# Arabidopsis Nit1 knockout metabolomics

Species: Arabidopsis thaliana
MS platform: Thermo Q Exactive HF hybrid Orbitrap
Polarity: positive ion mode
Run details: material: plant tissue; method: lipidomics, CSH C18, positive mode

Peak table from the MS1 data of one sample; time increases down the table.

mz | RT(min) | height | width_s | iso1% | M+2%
861.580 | 4.89 | 4.9e5 | 2 | - | -
228.105 | 4.89 | 4.7e5 | 11 | - | -
863.565 | 4.90 | 3.0e6 | 3 | 59 | 14
816.651 | 4.90 | 8.5e5 | 9 | - | -
800.656 | 4.90 | 6.0e5 | 5 | 52 | -
887.567 | 4.90 | 4.8e5 | 4 | 73 | -
771.516 | 4.91 | 4.7e6 | 3 | 48 | -
786.574 | 4.91 | 2.2e6 | 2 | 55 | 11
765.619 | 4.91 | 1.2e6 | 3 | 51 | -
901.549 | 4.91 | 1.2e6 | 2 | 46 | -
429.373 | 4.91 | 6.3e5 | 11 | - | -
214.078 | 4.92 | 1.3e6 | 18 | - | -
236.074 | 4.92 | 9.2e5 | 16 | - | -
187.062 | 4.92 | 8.2e5 | 11 | - | -
233.112 | 4.92 | 5.1e5 | 8 | - | -
808.594 | 4.93 | 4.2e6 | 2 | 50 | 23
404.778 | 4.93 | 4.0e6 | 2 | 43 | -
794.591 | 4.93 | 2.5e6 | 2 | 52 | -
808.549 | 4.93 | 2.3e6 | 4 | 47 | 16
150.027 | 4.93 | 2.0e6 | 18 | - | -
214.102 | 4.93 | 1.4e6 | 10 | - | -
728.525 | 4.93 | 1.3e6 | 4 | - | -
784.548 | 4.93 | 9.6e5 | 4 | 39 | -
572.526 | 4.93 | 8.2e5 | 2 | - | -
972.664 | 4.93 | 8.1e5 | 3 | 46 | -
144.377 | 4.93 | 5.9e5 | 3 | - | -
191.637 | 4.93 | 5.6e5 | 3 | - | -
773.522 | 4.93 | 5.2e5 | 3 | - | -
629.515 | 4.93 | 4.9e5 | 2 | - | -
903.564 | 4.94 | 1.5e6 | 3 | 56 | -
775.533 | 4.94 | 5.0e5 | 2 | - | -
564.507 | 4.94 | 4.8e5 | 2 | - | -
563.503 | 4.96 | 1.9e6 | 3 | - | -
752.546 | 4.96 | 1.6e6 | 3 | 40 | -
219.048 | 4.96 | 8.3e5 | 14 | - | -
740.521 | 4.96 | 7.6e5 | 3 | - | -
759.508 | 4.96 | 5.4e6 | 4 | - | -
184.074 | 4.97 | 4.7e6 | 4 | - | -
125.000 | 4.98 | 1.6e6 | 3 | - | -
311.258 | 4.99 | 2.8e6 | 4 | - | -
593.511 | 4.99 | 3.3e6 | 6 | 40 | -
233.657 | 4.99 | 2.0e6 | 3 | - | -
304.210 | 4.99 | 1.7e6 | 6 | - | -
263.237 | 4.99 | 1.5e6 | 2 | - | -
233.664 | 4.99 | 1.1e6 | 4 | - | -
233.909 | 4.99 | 9.0e5 | 3 | - | -
233.915 | 4.99 | 6.6e5 | 2 | - | -
764.340 | 5.00 | 1.6e6 | 2 | - | -
752.867 | 5.00 | 1.4e6 | 2 | - | -
788.545 | 5.02 | 5.2e6 | 5 | 55 | 15
573.488 | 5.02 | 4.6e6 | 7 | 37 | -
339.290 | 5.02 | 2.4e6 | 2 | - | -
887.496 | 5.02 | 1.9e6 | 2 | 47 | -
309.243 | 5.02 | 1.6e6 | 2 | - | -
719.591 | 5.02 | 1.4e6 | 5 | - | -
783.575 | 5.02 | 1.1e6 | 2 | - | -
770.496 | 5.02 | 1.1e6 | 2 | - | -
714.507 | 5.02 | 7.1e5 | 2 | - | -
747.608 | 5.02 | 7.0e5 | 2 | - | -
728.524 | 5.03 | 4.6e6 | 3 | 49 | -
383.368 | 5.03 | 8.7e5 | 3 | - | -
800.655 | 5.03 | 5.6e5 | 2 | - | -
923.517 | 5.03 | 1.6e6 | 4 | 76 | -
233.112 | 5.03 | 9.0e5 | 2 | - | -
405.280 | 5.03 | 8.5e5 | 3 | - | -
192.897 | 5.03 | 5.1e5 | 3 | - | -
808.546 | 5.04 | 4.9e6 | 3 | 54 | 16
192.641 | 5.04 | 1.7e6 | 4 | - | -
536.166 | 5.04 | 1.4e6 | 2 | 45 | -
192.647 | 5.04 | 1.2e6 | 4 | - | -
753.552 | 5.04 | 1.2e6 | 3 | - | -
795.577 | 5.04 | 1.0e6 | 1 | - | -
196.394 | 5.05 | 4.8e6 | 4 | - | -
335.258 | 5.05 | 4.6e6 | 4 | 24 | -
196.399 | 5.05 | 3.1e6 | 4 | - | -
192.892 | 5.05 | 8.3e5 | 4 | - | -
261.222 | 5.05 | 7.5e5 | 2 | - | -
785.503 | 5.06 | 2.7e6 | 4 | - | -
754.540 | 5.06 | 1.8e6 | 4 | 47 | -
779.570 | 5.06 | 1.1e6 | 2 | - | -
404.779 | 5.06 | 1.1e6 | 3 | - | -
790.661 | 5.06 | 7.3e5 | 2 | - | -
444.421 | 5.06 | 7.3e5 | 4 | - | -
814.561 | 5.06 | 7.3e5 | 5 | - | -
599.504 | 5.06 | 3.4e6 | 3 | 36 | 22
909.539 | 5.06 | 3.0e6 | 3 | 83 | 34
199.145 | 5.06 | 1.5e6 | 3 | 14 | -
199.151 | 5.06 | 8.4e5 | 3 | - | -
199.396 | 5.06 | 8.3e5 | 3 | - | -
608.526 | 5.06 | 7.3e5 | 4 | - | -
603.535 | 5.07 | 2.1e6 | 2 | 50 | -
760.202 | 5.07 | 1.3e6 | 5 | - | -
823.605 | 5.07 | 9.1e5 | 4 | - | -
840.614 | 5.07 | 7.4e5 | 2 | - | -
762.202 | 5.07 | 6.5e5 | 4 | 44 | -
907.519 | 5.07 | 6.1e5 | 2 | - | -
764.533 | 5.07 | 5.9e5 | 6 | - | -
688.492 | 5.07 | 5.7e5 | 5 | - | -
187.062 | 5.07 | 5.3e5 | 5 | - | -
925.533 | 5.08 | 3.0e6 | 3 | 82 | 38
792.576 | 5.08 | 2.3e6 | 3 | 40 | -
903.564 | 5.08 | 1.4e6 | 3 | 75 | 19
615.246 | 5.08 | 8.2e5 | 2 | - | -
616.248 | 5.08 | 6.2e5 | 2 | - | -
228.105 | 5.08 | 5.0e5 | 3 | - | -
965.618 | 5.09 | 1.2e6 | 5 | 47 | -
761.202 | 5.09 | 9.5e5 | 4 | - | -
905.506 | 5.09 | 6.3e5 | 3 | - | -
281.165 | 5.09 | 5.8e5 | 4 | - | -
324.217 | 5.10 | 2.1e6 | 5 | 16 | -
824.626 | 5.10 | 2.0e6 | 4 | 60 | -
236.168 | 5.10 | 1.3e6 | 5 | - | -
817.523 | 5.10 | 1.0e6 | 4 | - | -
301.141 | 5.10 | 6.6e5 | 3 | 18 | -
279.151 | 5.10 | 5.8e5 | 8 | - | -
214.102 | 5.11 | 1.1e6 | 8 | - | -
159.031 | 5.11 | 7.3e5 | 4 | - | -
738.505 | 5.12 | 2.9e6 | 5 | 51 | -
924.271 | 5.12 | 6.8e5 | 2 | - | -
586.439 | 5.12 | 6.8e5 | 3 | - | -
925.271 | 5.12 | 8.4e5 | 2 | 58 | -
202.647 | 5.13 | 7.5e5 | 2 | - | -
413.802 | 5.13 | 7.4e5 | 7 | 62 | -
803.630 | 5.14 | 9.1e5 | 2 | 38 | -
179.629 | 5.14 | 8.2e5 | 3 | - | -
569.436 | 5.14 | 4.9e5 | 4 | - | -
179.634 | 5.14 | 4.8e5 | 3 | - | -
179.133 | 5.14 | 5.0e6 | 3 | - | -
732.554 | 5.14 | 4.7e6 | 3 | 43 | 9
179.378 | 5.14 | 3.5e6 | 3 | - | -
179.383 | 5.14 | 2.1e6 | 3 | - | -
716.877 | 5.14 | 8.0e5 | 3 | - | -
554.515 | 5.15 | 2.6e6 | 3 | 39 | -
740.514 | 5.15 | 7.6e5 | 3 | - | -
184.074 | 5.16 | 1.0e6 | 3 | - | -
196.149 | 5.17 | 4.0e6 | 4 | 12 | -
923.517 | 5.17 | 3.0e6 | 4 | 86 | 47
196.394 | 5.17 | 2.8e6 | 4 | - | -
196.400 | 5.17 | 1.9e6 | 4 | - | -
895.522 | 5.17 | 1.1e6 | 3 | 67 | -
758.420 | 5.17 | 6.8e5 | 3 | - | -
812.127 | 5.17 | 6.4e5 | 2 | - | -
922.643 | 5.17 | 6.3e5 | 3 | - | -
840.587 | 5.18 | 3.7e6 | 3 | 49 | 16
806.568 | 5.18 | 3.3e6 | 3 | 48 | -
131.163 | 5.18 | 1.3e6 | 17 | - | -
601.520 | 5.18 | 9.4e5 | 3 | 45 | -
160.023 | 5.19 | 6.7e5 | 4 | - | -
619.530 | 5.19 | 4.7e6 | 4 | 38 | 8
341.306 | 5.19 | 1.2e6 | 4 | - | -
643.530 | 5.19 | 9.9e5 | 3 | 49 | -
868.644 | 5.19 | 5.2e5 | 3 | - | -
814.561 | 5.20 | 4.2e6 | 3 | 48 | 16
556.531 | 5.20 | 2.1e6 | 2 | 39 | -
335.259 | 5.20 | 1.1e6 | 4 | - | -
392.778 | 5.20 | 8.5e5 | 7 | 71 | -
757.558 | 5.20 | 5.3e5 | 3 | - | -
445.368 | 5.21 | 4.6e6 | 3 | 32 | 3
827.564 | 5.21 | 2.4e6 | 3 | 47 | -
478.390 | 5.21 | 6.3e5 | 2 | - | -
185.631 | 5.21 | 6.2e5 | 3 | - | -
165.091 | 5.21 | 5.5e5 | 2 | - | -
688.491 | 5.21 | 4.9e5 | 3 | - | -
801.550 | 5.22 | 9.5e5 | 2 | 48 | -
894.622 | 5.22 | 7.2e5 | 3 | - | -
580.494 | 5.22 | 6.5e5 | 3 | - | -
258.098 | 5.22 | 6.3e5 | 13 | - | -
585.431 | 5.22 | 6.1e5 | 2 | 55 | -
991.635 | 5.22 | 4.7e5 | 2 | - | -
986.679 | 5.22 | 9.6e5 | 3 | 80 | -
778.596 | 5.22 | 6.1e5 | 2 | 55 | -
1006.664 | 5.22 | 5.1e5 | 3 | 87 | -
551.425 | 5.23 | 6.9e5 | 3 | - | -
749.534 | 5.25 | 3.6e6 | 6 | 44 | 11
836.637 | 5.25 | 1.5e6 | 3 | 47 | 16
794.592 | 5.25 | 5.3e5 | 2 | 26 | -
226.877 | 5.26 | 2.5e6 | 6 | 40 | -
227.127 | 5.26 | 1.9e6 | 6 | 17 | -
226.884 | 5.26 | 1.6e6 | 6 | 41 | -
227.134 | 5.26 | 1.3e6 | 6 | - | -
850.655 | 5.26 | 5.8e5 | 3 | - | -
909.418 | 5.26 | 5.4e5 | 3 | - | -
994.629 | 5.27 | 1.4e6 | 6 | 83 | 49
1008.645 | 5.27 | 5.4e5 | 4 | 86 | -
413.802 | 5.27 | 4.9e5 | 3 | - | -
214.101 | 5.27 | 9.6e5 | 6 | - | -
214.106 | 5.28 | 5.2e5 | 5 | - | -
771.516 | 5.29 | 4.6e6 | 2 | 44 | -
826.596 | 5.29 | 1.8e6 | 4 | 44 | -
747.609 | 5.29 | 7.7e5 | 7 | - | -
569.436 | 5.29 | 5.6e5 | 3 | 29 | -
948.662 | 5.29 | 4.0e6 | 2 | 52 | 17
131.163 | 5.29 | 1.4e6 | 4 | - | -
800.656 | 5.29 | 1.2e6 | 9 | 77 | 26
769.489 | 5.29 | 1.1e6 | 5 | - | -
575.505 | 5.29 | 9.5e5 | 3 | - | -
921.503 | 5.29 | 8.3e5 | 2 | - | -
922.505 | 5.29 | 8.1e5 | 2 | 58 | -
965.616 | 5.29 | 7.8e5 | 4 | 56 | -
193.143 | 5.29 | 5.6e5 | 2 | - | -
